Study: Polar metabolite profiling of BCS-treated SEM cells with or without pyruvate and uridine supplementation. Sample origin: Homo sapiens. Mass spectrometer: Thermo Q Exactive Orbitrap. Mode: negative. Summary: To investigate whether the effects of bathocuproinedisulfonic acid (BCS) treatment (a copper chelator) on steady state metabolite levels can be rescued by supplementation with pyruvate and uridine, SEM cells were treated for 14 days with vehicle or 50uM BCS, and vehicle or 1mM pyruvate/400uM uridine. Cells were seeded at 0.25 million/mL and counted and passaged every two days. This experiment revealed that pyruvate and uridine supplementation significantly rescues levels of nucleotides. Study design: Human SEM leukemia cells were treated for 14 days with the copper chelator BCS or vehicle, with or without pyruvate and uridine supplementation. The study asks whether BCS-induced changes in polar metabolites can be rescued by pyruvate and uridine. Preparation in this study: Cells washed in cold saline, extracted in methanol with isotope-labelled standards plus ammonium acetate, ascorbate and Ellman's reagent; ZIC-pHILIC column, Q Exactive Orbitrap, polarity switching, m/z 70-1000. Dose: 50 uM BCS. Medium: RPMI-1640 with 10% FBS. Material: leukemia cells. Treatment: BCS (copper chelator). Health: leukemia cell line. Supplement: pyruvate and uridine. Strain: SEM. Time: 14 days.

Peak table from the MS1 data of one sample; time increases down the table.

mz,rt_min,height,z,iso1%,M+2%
395.064,10.65,2.3e5,-,-,-
239.077,10.65,2.1e5,-,-,-
307.031,10.65,1.8e5,-,-,-
319.011,10.65,1.8e5,-,-,-
299.015,10.65,1.7e5,-,-,-
259.022,10.65,1.6e5,-,-,-
332.030,10.65,1.5e5,-,-,-
132.974,10.65,1.5e5,-,-,-
78.959,10.65,1.5e5,-,-,-
125.024,10.65,1.4e5,-,-,-
367.105,10.65,1.4e5,1,8,-
350.041,10.65,1.3e5,-,-,-
179.063,10.65,9.1e4,-,-,-
394.068,10.65,6.8e4,-,-,-
305.032,10.65,6.3e4,-,-,-
216.928,10.65,6.1e4,-,-,-
361.007,10.65,5.4e4,-,-,-
275.021,10.68,1.3e6,1,9,-
201.038,10.68,2.6e5,-,-,-
170.993,10.68,1.1e5,-,-,-
159.030,10.68,1.0e5,-,-,-
215.033,10.68,1.0e5,-,-,-
235.991,10.68,1.0e5,-,-,-
365.054,10.68,1.0e5,-,-,-
141.019,10.68,9.8e4,-,-,-
225.062,10.68,8.1e4,-,-,-
219.968,10.68,7.3e4,-,-,-
241.030,10.68,6.1e4,-,-,-
285.019,10.68,6.0e4,-,-,-
168.984,10.68,6.0e4,-,-,-
97.029,10.68,5.7e4,-,-,-
133.017,10.71,5.4e5,-,-,-
129.092,10.71,3.8e5,-,-,-
308.992,10.71,1.9e5,-,-,-
133.055,10.71,1.6e5,-,-,-
386.969,10.71,1.3e5,-,-,-
277.033,10.71,1.2e5,-,-,-
174.947,10.71,9.3e4,-,-,-
133.006,10.71,8.7e4,-,-,-
154.996,10.71,6.9e4,-,-,-
310.050,10.71,6.4e4,-,-,-
176.936,10.71,6.3e4,-,-,-
313.969,10.71,5.6e4,-,-,-
359.043,10.73,3.0e5,-,-,-
351.057,10.73,1.4e5,-,-,-
358.047,10.73,8.7e4,-,-,-
89.024,10.73,1.2e6,-,-,-
96.969,10.73,1.0e6,-,-,-
273.072,10.73,1.2e5,-,-,-
199.134,10.73,1.1e5,-,-,-
132.974,10.73,1.0e5,-,-,-
303.036,10.73,8.1e4,-,-,-
145.087,10.73,7.2e4,-,-,-
197.999,10.73,6.4e4,-,-,-
173.045,10.73,6.4e4,-,-,-
172.142,10.73,6.4e4,-,-,-
345.058,10.75,7.9e4,-,-,-
294.983,10.76,8.4e4,-,-,-
174.964,10.76,6.6e4,-,-,-
167.038,10.76,6.6e4,-,-,-
259.046,10.76,6.3e4,-,-,-
154.087,10.76,5.3e4,-,-,-
168.991,10.78,9.0e5,-,-,-
78.959,10.78,1.8e5,-,-,-
345.023,10.78,7.5e4,-,-,-
117.056,10.78,7.2e4,-,-,-
197.974,10.78,6.9e4,-,-,-
92.025,10.78,6.2e4,-,-,-
246.968,10.78,5.4e4,-,-,-
149.045,10.78,5.4e4,-,-,-
380.064,10.81,2.3e5,1,15,-
265.020,10.81,6.3e4,-,-,-
445.053,10.83,6.6e5,1,13,4
349.022,10.83,4.8e5,1,13,-
425.038,10.83,3.7e5,-,-,-
88.988,10.83,3.3e5,-,-,-
393.012,10.83,1.6e5,-,-,-
326.974,10.83,1.6e5,-,-,-
348.025,10.83,1.2e5,-,-,-
389.017,10.83,8.0e4,-,-,-
136.994,10.83,6.2e4,-,-,-
377.013,10.85,3.1e5,1,11,-
123.999,10.86,6.7e5,-,-,-
197.995,10.86,1.9e5,-,-,-
480.981,10.86,8.7e4,-,-,-
145.123,10.86,6.2e4,-,-,-
328.937,10.86,6.0e4,-,-,-
169.016,10.86,5.5e4,-,-,-
390.036,10.88,3.8e5,-,-,-
257.981,10.88,3.7e5,-,-,-
364.991,10.88,3.2e5,1,19,-
306.985,10.88,3.1e5,1,12,-
157.012,10.88,2.8e5,-,-,-
197.977,10.88,1.9e5,-,-,-
134.987,10.88,1.8e5,-,-,-
503.055,10.88,1.5e5,-,-,-
406.031,10.88,1.2e5,-,-,-
602.988,10.88,1.1e5,-,-,-
452.982,10.88,1.1e5,-,-,-
138.986,10.88,1.0e5,-,-,-
606.074,10.88,8.1e4,-,-,-
309.992,10.88,7.3e4,-,-,-
249.061,10.88,7.2e4,-,-,-
366.087,10.88,7.0e4,-,-,-
581.092,10.88,6.9e4,-,-,-
573.107,10.88,6.5e4,-,-,-
381.048,10.88,6.2e4,-,-,-
81.046,10.88,6.1e4,-,-,-
100.040,10.88,5.9e4,-,-,-
228.996,10.91,5.2e5,1,8,-
556.978,10.91,6.7e4,-,-,-
125.097,10.91,6.3e4,-,-,-
459.001,10.93,3.7e5,1,12,-
474.972,10.93,7.6e4,-,-,-
289.033,10.93,7.1e4,-,-,-
89.024,10.93,1.2e6,-,-,-
452.990,10.93,1.8e5,-,-,-
310.988,10.93,1.6e5,-,-,-
207.024,10.93,1.0e5,-,-,-
423.255,10.93,9.9e4,-,-,-
250.145,10.93,9.8e4,-,-,-
333.066,10.93,8.9e4,-,-,-
372.067,10.93,6.3e4,-,-,-
207.093,10.93,6.1e4,-,-,-
445.005,10.93,6.0e4,-,-,-
111.045,10.93,5.5e4,-,-,-
306.051,10.93,5.5e4,-,-,-
97.029,10.93,5.4e4,-,-,-
365.084,10.95,4.2e5,-,-,-
307.047,10.95,1.8e5,1,9,-
262.952,10.95,8.1e4,-,-,-
228.984,10.95,6.2e4,-,-,-
422.783,10.95,5.7e4,3,51,-
75.009,10.96,1.2e6,-,-,-
117.019,10.96,7.3e5,-,-,-
112.988,10.96,4.9e5,-,-,-
152.989,10.96,4.5e5,-,-,-
88.988,10.96,4.3e5,-,-,-
423.052,10.96,2.8e5,1,29,-
217.035,10.96,9.8e4,-,-,-
116.080,10.96,8.5e4,-,-,-
422.794,10.96,8.3e4,-,-,-
105.757,10.96,8.1e4,-,-,-
113.036,10.96,7.4e4,-,-,-
244.961,10.96,6.8e4,-,-,-
164.056,10.96,6.4e4,-,-,-
456.992,10.99,8.5e5,1,14,-
415.037,10.99,4.9e5,1,14,-
135.024,10.99,4.4e5,-,-,-
351.038,10.99,3.7e5,-,-,-
422.992,10.99,2.6e5,-,-,-
182.997,10.99,2.0e5,-,-,-
279.052,10.99,1.8e5,-,-,-
438.981,10.99,1.4e5,1,24,-
241.056,10.99,7.3e4,-,-,-
535.035,10.99,6.0e4,-,-,-
261.948,11.00,1.3e6,-,-,-
332.062,11.00,4.9e5,-,-,-
423.070,11.00,1.4e5,-,-,-
263.944,11.00,1.4e5,-,-,-
534.968,11.00,1.1e5,1,31,-
735.982,11.01,6.1e5,1,35,25
135.071,11.01,2.8e5,-,-,-
209.018,11.01,2.2e5,-,-,-
751.964,11.01,1.5e5,-,-,-
363.068,11.01,1.4e5,-,-,-
795.056,11.01,1.3e5,-,-,-
757.967,11.01,1.2e5,-,-,-
367.486,11.01,8.5e4,2,66,-
307.213,11.01,7.0e4,-,-,-
588.981,11.01,5.5e4,-,-,-
426.021,11.04,8.8e5,1,12,3
282.020,11.04,3.2e5,-,-,-
545.968,11.04,2.7e5,1,20,-
137.940,11.04,8.3e4,-,-,-
227.165,11.04,5.3e4,-,-,-
529.955,11.06,4.1e5,-,-,-
392.903,11.06,1.3e5,1,23,-
134.989,11.06,2.0e5,-,-,-
587.979,11.06,2.0e5,-,-,-
516.973,11.06,1.3e5,2,35,-
350.042,11.06,1.0e5,-,-,-
173.046,11.06,8.0e4,-,-,-
546.502,11.06,7.8e4,1,48,-
543.935,11.06,6.8e4,-,-,-
379.068,11.06,5.4e4,-,-,-
123.999,11.09,8.7e5,-,-,-
379.033,11.09,5.2e5,1,11,-
248.973,11.09,3.7e5,-,-,-
289.115,11.09,3.1e5,-,-,-
135.036,11.09,3.0e5,-,-,-
78.959,11.09,1.7e5,-,-,-
118.041,11.09,1.4e5,-,-,-
378.036,11.09,1.3e5,-,-,-
90.971,11.09,1.2e5,-,-,-
197.914,11.09,1.1e5,-,-,-
158.925,11.09,9.8e4,-,-,-
346.056,11.09,8.2e4,-,-,-
625.940,11.09,7.4e4,1,23,-
506.026,11.09,7.3e4,-,-,-
530.959,11.09,6.9e4,-,-,-
178.992,11.09,6.7e4,-,-,-
84.009,11.09,6.4e4,-,-,-
573.965,11.09,5.6e4,1,27,-
263.976,11.11,3.2e5,-,-,-
587.030,11.11,5.4e4,-,-,-
264.474,11.11,2.3e5,2,18,-
134.047,11.11,2.1e5,-,-,-
138.986,11.11,8.1e4,-,-,-
213.149,11.11,7.7e4,-,-,-
308.978,11.11,6.4e4,-,-,-
112.988,11.14,6.4e5,-,-,-
133.014,11.14,6.0e5,-,-,-
425.038,11.14,5.5e5,1,12,-
363.037,11.14,5.4e5,1,13,-
407.027,11.14,5.3e5,-,-,-
152.989,11.14,5.1e5,-,-,-
257.981,11.14,2.2e5,-,-,-
364.991,11.14,1.8e5,1,15,-
213.007,11.14,1.7e5,-,-,-
362.041,11.14,1.3e5,-,-,-
135.072,11.14,1.2e5,-,-,-
161.045,11.14,9.0e4,-,-,-
424.055,11.14,7.5e4,-,-,-
146.046,11.14,7.4e4,-,-,-
423.255,11.14,6.0e4,-,-,-
393.037,11.14,5.6e4,-,-,-
549.938,11.16,6.1e4,-,-,-
89.024,11.16,1.1e6,1,5,-
198.060,11.16,1.2e5,-,-,-
254.991,11.16,8.9e4,-,-,-
372.003,11.18,1.6e5,-,-,-
75.009,11.19,1.0e6,-,-,-
362.051,11.19,1.5e5,-,-,-
239.003,11.19,9.6e4,-,-,-
100.985,11.19,7.9e4,-,-,-
580.025,11.19,5.6e4,-,-,-
390.036,11.21,3.3e5,-,-,-
241.012,11.21,3.1e5,1,8,-
197.977,11.21,2.3e5,-,-,-
353.009,11.21,1.9e5,-,-,-
135.035,11.21,1.9e5,-,-,-
261.966,11.21,1.2e5,-,-,-
319.044,11.21,9.8e4,-,-,-
197.974,11.21,8.5e4,-,-,-
119.035,11.21,7.3e4,-,-,-
395.027,11.21,6.4e4,-,-,-
139.076,11.21,5.9e4,-,-,-
158.009,11.21,5.9e4,-,-,-
88.040,11.24,1.0e5,-,-,-
114.019,11.24,9.2e4,-,-,-
405.041,11.24,6.6e4,-,-,-
96.009,11.24,5.8e4,-,-,-
200.174,11.26,1.1e5,-,-,-
197.910,11.26,8.2e4,-,-,-
193.008,11.26,5.5e4,-,-,-
169.123,11.26,5.5e4,-,-,-
87.009,11.29,3.9e5,-,-,-
388.966,11.29,9.2e4,1,13,-
113.035,11.29,6.8e4,-,-,-
123.999,11.31,1.0e6,-,-,-
129.019,11.31,9.8e5,-,-,-
99.009,11.31,5.1e5,-,-,-
163.113,11.31,9.6e4,-,-,-
408.031,11.31,8.2e4,-,-,-
108.992,11.31,6.7e4,-,-,-
206.030,11.31,6.1e4,-,-,-
197.082,11.31,5.7e4,-,-,-
139.994,11.31,5.3e4,-,-,-
174.017,11.31,5.3e4,-,-,-
198.063,11.34,9.5e4,-,-,-
533.086,11.34,7.3e4,-,-,-
134.988,11.34,6.7e4,-,-,-
187.061,11.34,6.0e4,-,-,-
422.037,11.34,5.7e4,-,-,-
426.041,11.34,5.6e4,-,-,-
303.083,11.37,9.3e5,1,13,1
88.988,11.37,4.6e5,-,-,-
285.073,11.37,3.7e5,1,8,-
153.990,11.37,6.6e4,-,-,-
184.986,11.39,2.4e5,-,-,-
335.006,11.39,1.2e5,-,-,-
235.046,11.39,6.0e4,-,-,-
92.025,11.39,5.9e4,-,-,-
245.030,11.41,6.6e4,-,-,-
118.998,11.42,9.5e5,-,-,-
149.009,11.42,3.1e5,-,-,-
197.977,11.42,2.6e5,-,-,-
108.004,11.42,2.1e5,-,-,-
78.959,11.42,7.3e4,-,-,-
295.030,11.42,6.7e4,-,-,-
365.036,11.42,6.7e4,-,-,-
402.011,11.44,3.8e5,1,11,-
93.019,11.44,8.8e4,-,-,-
116.080,11.44,6.4e4,-,-,-
167.038,11.44,6.3e4,-,-,-
87.009,11.47,3.7e5,-,-,-
426.069,11.47,1.7e5,1,18,-
154.996,11.47,6.0e4,-,-,-
213.077,11.47,5.8e4,-,-,-
367.052,11.49,2.7e5,1,12,-
335.043,11.49,2.1e5,1,11,-
257.030,11.49,8.1e4,-,-,-
135.971,11.49,7.3e4,-,-,-
192.023,11.49,5.6e4,-,-,-
197.977,11.52,2.9e5,-,-,-
198.059,11.52,1.4e5,-,-,-
385.062,11.52,1.0e5,1,12,-
198.003,11.52,7.5e4,-,-,-
155.108,11.52,7.4e4,-,-,-
175.016,11.52,7.2e4,-,-,-
167.038,11.52,6.5e4,-,-,-
265.056,11.52,5.7e4,-,-,-
112.988,11.55,3.4e5,-,-,-
168.981,11.55,1.8e5,-,-,-
175.019,11.55,8.3e4,-,-,-
643.119,11.55,7.6e4,-,-,-
130.051,11.55,6.7e4,-,-,-
277.056,11.55,6.6e4,-,-,-
408.059,11.55,6.4e4,-,-,-
111.009,11.57,6.8e5,-,-,-
172.958,11.57,1.3e5,-,-,-
371.538,11.57,1.1e5,2,25,-
219.968,11.57,1.1e5,-,-,-
198.000,11.57,8.8e4,-,-,-
126.020,11.57,5.4e4,-,-,-
89.024,11.62,9.2e5,-,-,-
87.009,11.62,3.9e5,-,-,-
744.087,11.62,2.1e5,-,-,-
131.035,11.62,1.8e5,-,-,-
279.036,11.62,5.6e4,-,-,-
313.004,11.65,1.1e6,1,7,4
390.981,11.65,6.2e5,1,15,6
267.035,11.65,3.2e5,1,10,-
312.008,11.65,3.1e5,-,-,-
389.985,11.65,1.5e5,-,-,-
409.099,11.65,1.2e5,1,17,-
468.958,11.65,8.5e4,1,24,-
362.084,11.65,6.0e4,-,-,-
169.016,11.65,5.6e4,-,-,-
100.988,11.67,1.4e5,-,-,-
441.050,11.67,1.1e5,-,-,-
198.004,11.67,9.6e4,-,-,-
175.033,11.67,8.6e4,-,-,-
153.092,11.67,7.8e4,-,-,-
392.052,11.67,6.3e4,-,-,-
266.023,11.67,5.4e4,-,-,-
393.048,11.69,2.1e5,1,14,-
427.053,11.69,1.7e5,1,16,-
197.978,11.70,2.7e5,-,-,-
345.058,11.70,6.8e4,-,-,-
99.009,11.72,4.7e5,-,-,-
112.988,11.72,4.0e5,-,-,-
87.009,11.72,3.8e5,-,-,-
321.008,11.72,2.3e5,1,11,-
277.018,11.72,9.0e4,-,-,-
197.910,11.72,8.6e4,-,-,-
340.982,11.74,5.8e4,-,-,-
143.108,11.75,9.3e5,-,-,-
200.965,11.75,3.8e5,-,-,-
166.975,11.75,1.7e5,-,-,-
312.943,11.75,1.3e5,-,-,-
617.956,11.75,8.2e4,1,22,-
200.953,11.75,6.5e4,-,-,-
186.965,11.75,5.6e4,-,-,-
402.925,11.77,6.9e4,-,-,-
432.985,11.77,5.3e4,-,-,-
210.972,11.78,1.1e6,-,-,-
307.011,11.78,4.5e5,1,6,-
287.953,11.78,4.3e5,-,-,-
298.917,11.78,3.6e5,1,10,7
270.939,11.78,3.5e5,-,-,-
366.927,11.78,3.1e5,1,22,11
209.976,11.78,2.6e5,-,-,-
289.949,11.78,1.8e5,-,-,-
348.916,11.78,1.6e5,-,-,-
281.015,11.78,1.6e5,-,-,-
132.995,11.78,1.3e5,-,-,-
90.992,11.78,1.2e5,-,-,-
306.015,11.78,1.2e5,-,-,-
128.968,11.78,1.2e5,-,-,-
116.983,11.78,1.1e5,-,-,-
269.942,11.78,9.9e4,-,-,-
211.972,11.78,9.5e4,-,-,-
365.931,11.78,8.9e4,-,-,-
88.985,11.78,8.7e4,-,-,-
202.941,11.78,8.1e4,-,-,-
144.945,11.78,6.7e4,-,-,-
272.009,11.78,5.7e4,-,-,-
221.940,11.78,5.7e4,-,-,-
204.980,11.78,5.5e4,-,-,-
220.939,11.80,1.1e6,1,3,3
89.024,11.80,9.3e5,-,-,-
265.020,11.80,5.8e5,-,-,-
148.955,11.80,3.1e5,-,-,-
89.991,11.80,2.8e5,-,-,-
290.947,11.80,2.5e5,-,-,-
110.970,11.80,2.3e5,-,-,-
273.006,11.80,1.8e5,1,15,-
306.925,11.80,8.9e4,-,-,-
